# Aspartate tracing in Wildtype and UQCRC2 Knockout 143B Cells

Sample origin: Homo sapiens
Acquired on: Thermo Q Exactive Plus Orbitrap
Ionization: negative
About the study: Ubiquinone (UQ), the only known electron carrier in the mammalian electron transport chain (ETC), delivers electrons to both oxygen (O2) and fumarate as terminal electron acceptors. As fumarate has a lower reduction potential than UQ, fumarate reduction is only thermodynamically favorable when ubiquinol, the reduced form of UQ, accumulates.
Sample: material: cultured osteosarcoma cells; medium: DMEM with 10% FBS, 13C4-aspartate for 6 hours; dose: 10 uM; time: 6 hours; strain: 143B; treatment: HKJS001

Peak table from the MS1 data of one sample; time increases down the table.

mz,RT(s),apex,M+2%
197.055,525,2.8e4,-
164.115,525,2.6e4,-
166.050,525,2.3e4,-
310.089,526,7.7e4,-
157.129,526,7.2e4,-
167.034,526,7.1e4,-
365.124,526,5.9e4,-
305.904,526,5.6e4,-
200.055,526,5.1e4,-
141.054,526,4.2e4,-
136.995,526,4.1e4,-
262.086,526,3.6e4,-
170.081,526,3.4e4,-
397.114,526,3.2e4,-
273.085,526,2.4e4,-
306.128,527,7.1e4,-
672.208,527,6.0e4,-
445.090,527,3.5e4,-
337.093,527,3.0e4,-
131.044,528,2.3e5,-
200.068,528,8.3e4,-
427.124,528,6.8e4,-
243.075,528,6.2e4,-
855.274,528,5.4e4,-
159.126,528,4.7e4,-
187.133,528,4.5e4,-
96.975,528,4.0e4,-
274.094,528,2.9e4,-
286.060,528,2.9e4,-
584.167,528,2.5e4,-
401.100,528,2.4e4,-
548.190,529,1.4e5,-
154.026,529,1.4e5,-
151.061,529,1.2e5,-
98.972,529,6.6e4,-
100.039,529,6.6e4,-
150.058,529,5.8e4,-
156.065,529,5.5e4,-
304.115,529,5.4e4,-
151.075,529,4.2e4,-
97.148,529,3.8e4,-
305.898,529,3.2e4,-
110.984,529,3.2e4,-
349.119,529,3.0e4,-
233.190,529,2.8e4,-
226.048,529,6.9e4,-
695.243,531,1.6e5,-
96.965,531,5.8e4,-
123.992,531,5.8e4,-
114.935,531,5.7e4,-
142.086,531,4.9e4,-
127.014,531,4.3e4,-
287.101,531,3.9e4,-
311.221,531,2.3e4,-
512.177,531,3.3e4,-
174.031,532,2.1e5,-
136.042,532,1.8e5,-
146.102,532,1.3e5,-
125.899,532,1.2e5,-
293.098,532,5.3e4,-
160.042,532,5.1e4,-
103.052,532,3.8e4,-
221.117,532,3.2e4,-
254.213,532,2.5e4,-
696.247,532,3.8e4,-
80.964,533,1.2e5,-
842.296,533,5.5e4,-
351.093,533,4.3e4,-
170.117,533,4.1e4,-
99.080,533,3.1e4,-
183.065,533,2.9e4,-
111.080,533,2.8e4,-
71.012,535,1.0e5,-
659.230,535,8.6e4,-
468.129,535,7.5e4,-
164.070,535,7.4e4,-
129.031,535,6.6e4,-
184.000,535,3.9e4,-
229.144,535,3.1e4,-
234.157,535,2.4e4,-
107.035,536,2.0e5,-
168.027,536,2.0e5,-
175.037,536,1.5e5,-
343.090,536,1.1e5,-
349.018,536,9.4e4,-
126.055,536,6.8e4,-
133.051,536,5.5e4,-
197.117,536,4.5e4,-
192.102,536,4.0e4,-
96.992,536,3.7e4,-
276.997,536,2.9e4,-
243.160,536,2.6e4,-
135.039,538,1.5e5,-
145.987,538,1.1e5,-
186.025,538,1.0e5,-
197.154,538,3.8e4,-
128.070,538,3.8e4,-
254.248,538,3.4e4,-
318.090,538,3.1e4,-
321.086,538,2.8e4,-
186.084,538,2.7e4,-
488.162,538,2.7e4,-
299.258,538,2.4e4,-
469.132,538,2.3e4,-
532.084,538,2.3e4,-
498.133,538,5.2e4,-
128.037,539,1.9e5,-
334.125,539,7.8e4,-
132.022,539,5.7e4,-
331.055,539,4.8e4,-
245.971,539,4.6e4,-
357.133,539,4.2e4,-
108.020,539,3.5e4,-
407.088,539,3.4e4,-
120.044,539,3.4e4,-
351.014,539,3.2e4,-
315.068,539,1.2e5,13
160.060,540,1.1e5,-
183.969,540,6.5e4,-
105.033,540,5.1e4,-
137.039,540,3.3e4,-
119.034,540,3.3e4,-
186.157,540,3.1e4,-
166.086,540,2.7e4,-
307.114,540,2.7e4,-
133.064,540,2.4e4,-
229.180,540,2.4e4,-
336.998,541,4.5e4,-
343.075,541,2.7e4,-
337.050,541,2.3e4,-
119.016,542,2.0e5,-
335.003,542,1.3e5,-
157.115,542,7.0e4,-
315.096,542,5.5e4,-
143.034,542,5.3e4,-
136.037,542,4.2e4,-
115.022,542,4.1e4,-
329.060,542,4.0e4,-
144.065,542,4.0e4,-
336.000,542,3.7e4,-
518.068,542,2.9e4,40
305.078,542,8.4e4,-
317.038,542,2.8e4,-
305.066,542,2.7e4,-
118.032,543,1.4e5,-
300.049,543,1.3e5,-
301.052,543,1.2e5,11
125.899,543,7.9e4,-
217.082,543,7.1e4,-
187.024,543,6.6e4,-
484.118,543,4.5e4,-
339.016,543,3.9e4,-
72.008,543,3.7e4,-
139.039,543,2.9e4,-
141.018,543,2.9e4,-
356.985,543,2.7e4,-
362.993,543,2.5e4,-
107.035,545,2.0e5,-
133.026,545,9.0e4,-
83.024,545,7.1e4,-
138.046,545,6.1e4,-
120.055,545,5.1e4,-
92.024,545,4.8e4,-
150.066,545,4.6e4,-
137.034,545,3.7e4,-
346.055,545,2.5e4,-
323.035,545,2.4e4,-
126.018,545,2.4e4,-
140.034,545,2.4e4,-
291.063,546,1.6e5,-
205.960,546,1.5e5,-
325.000,546,9.4e4,-
114.055,546,7.1e4,-
131.089,546,6.9e4,-
115.919,546,5.6e4,-
206.957,546,5.6e4,-
100.932,546,5.0e4,-
83.049,546,4.2e4,-
136.995,546,4.0e4,-
474.146,546,3.3e4,-
120.044,546,2.9e4,-
343.117,546,2.8e4,-
186.084,546,2.5e4,-
113.096,546,2.4e4,-
295.076,546,2.3e4,-
304.060,546,6.0e4,-
322.982,546,6.0e4,-
461.083,546,3.2e4,-
326.996,546,3.1e4,-
191.019,548,1.8e5,-
320.987,548,1.6e5,-
207.955,548,7.3e4,-
125.899,548,7.1e4,-
247.093,548,6.9e4,-
139.006,548,6.8e4,-
209.973,548,5.0e4,-
291.051,548,4.7e4,-
131.978,548,3.6e4,-
99.080,548,3.6e4,-
223.926,548,3.6e4,-
